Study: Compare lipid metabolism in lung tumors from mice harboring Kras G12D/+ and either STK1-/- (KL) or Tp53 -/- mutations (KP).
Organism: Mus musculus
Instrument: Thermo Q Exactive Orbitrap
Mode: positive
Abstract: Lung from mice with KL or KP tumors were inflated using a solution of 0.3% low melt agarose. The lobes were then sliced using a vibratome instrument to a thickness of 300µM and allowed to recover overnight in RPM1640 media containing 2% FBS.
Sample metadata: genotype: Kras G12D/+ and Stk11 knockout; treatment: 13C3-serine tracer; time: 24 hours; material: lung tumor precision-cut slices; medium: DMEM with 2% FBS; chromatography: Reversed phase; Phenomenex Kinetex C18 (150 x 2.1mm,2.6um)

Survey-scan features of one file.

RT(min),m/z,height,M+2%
13.56,794.706,7.1e5,-
13.56,846.636,6.0e5,-
13.57,860.760,2.5e6,-
13.57,568.530,2.0e6,-
13.57,938.793,1.8e6,-
13.57,956.864,9.6e5,-
13.57,904.736,8.7e5,-
13.57,784.612,8.0e5,-
13.57,632.634,7.4e5,-
13.57,880.748,6.8e5,-
13.58,830.708,2.5e6,27
13.58,1050.774,2.1e6,-
13.58,956.740,1.9e6,26
13.58,996.733,1.3e6,-
13.59,926.780,1.3e6,-
13.59,794.643,9.7e5,-
13.59,926.759,6.7e5,-
13.59,1652.378,6.5e5,71
13.59,812.616,6.4e5,-
13.60,800.617,4.8e6,20
13.60,861.681,3.0e6,21
13.60,604.593,1.7e6,-
13.60,650.644,1.0e6,-
13.60,793.613,7.0e5,-
13.61,833.711,4.5e6,-
13.61,812.698,4.2e6,-
13.61,917.700,4.1e6,22
13.61,579.582,7.8e5,-
13.61,654.545,1.0e6,-
13.61,733.635,9.4e5,-
13.61,927.784,8.5e5,-
13.61,780.671,6.4e5,-
13.61,632.561,6.2e5,-
13.62,798.682,2.8e6,24
13.62,848.615,2.6e6,-
13.62,712.587,2.5e6,-
13.62,836.235,1.1e6,-
13.62,757.555,7.8e5,-
13.62,863.710,7.3e5,-
13.63,663.475,1.5e6,-
13.63,1548.336,1.2e6,-
13.63,843.714,1.1e6,-
13.63,1526.353,7.5e5,-
13.63,809.742,6.5e5,-
13.64,597.601,2.5e6,-
13.64,1026.773,1.8e6,-
13.64,730.538,5.9e5,-
13.65,598.604,3.4e6,-
13.65,633.485,2.0e6,-
13.65,705.661,1.5e6,-
13.65,773.653,8.5e5,-
13.65,828.674,7.8e5,-
13.65,632.616,6.7e5,-
13.66,890.663,4.5e6,-
13.66,596.598,3.9e6,-
13.66,1314.202,2.8e6,49
13.66,684.569,2.7e6,-
13.66,1263.118,1.5e6,50
13.66,756.552,1.2e6,-
13.66,1547.333,1.1e6,-
13.66,1212.034,1.0e6,41
13.66,837.236,6.7e5,-
13.66,778.574,6.6e5,-
13.66,987.760,5.9e5,-
13.67,1292.220,3.0e6,38
13.67,667.527,2.5e6,-
13.67,626.535,2.2e6,-
13.67,610.592,2.0e6,-
13.67,864.646,1.3e6,-
13.67,764.522,9.2e5,-
13.67,759.637,7.2e5,-
13.67,861.763,7.1e5,-
13.67,828.745,6.8e5,-
13.68,645.545,4.9e6,14
13.68,900.684,9.6e5,-
13.68,611.596,1.4e6,-
13.68,640.624,9.5e5,-
13.68,706.665,7.6e5,-
13.69,535.508,4.7e6,-
13.69,553.519,4.1e6,-
13.69,826.668,4.1e6,-
13.69,874.632,3.7e6,19
13.69,1002.774,2.6e6,26
13.69,986.756,7.3e5,-
13.70,570.546,4.0e6,-
13.70,1076.789,3.1e6,-
13.70,958.786,9.4e5,-
13.70,641.628,6.9e5,-
13.70,704.578,6.2e5,-
13.71,1630.391,1.3e6,77
13.71,1617.381,1.1e6,-
13.71,959.789,9.5e5,-
13.71,853.656,8.9e5,53
13.71,1629.381,7.3e5,-
13.72,824.616,7.1e6,18
13.72,669.545,6.9e6,12
13.72,823.666,4.0e6,14
13.72,909.773,3.5e6,-
13.72,701.554,1.9e6,-
13.72,838.558,6.0e5,-
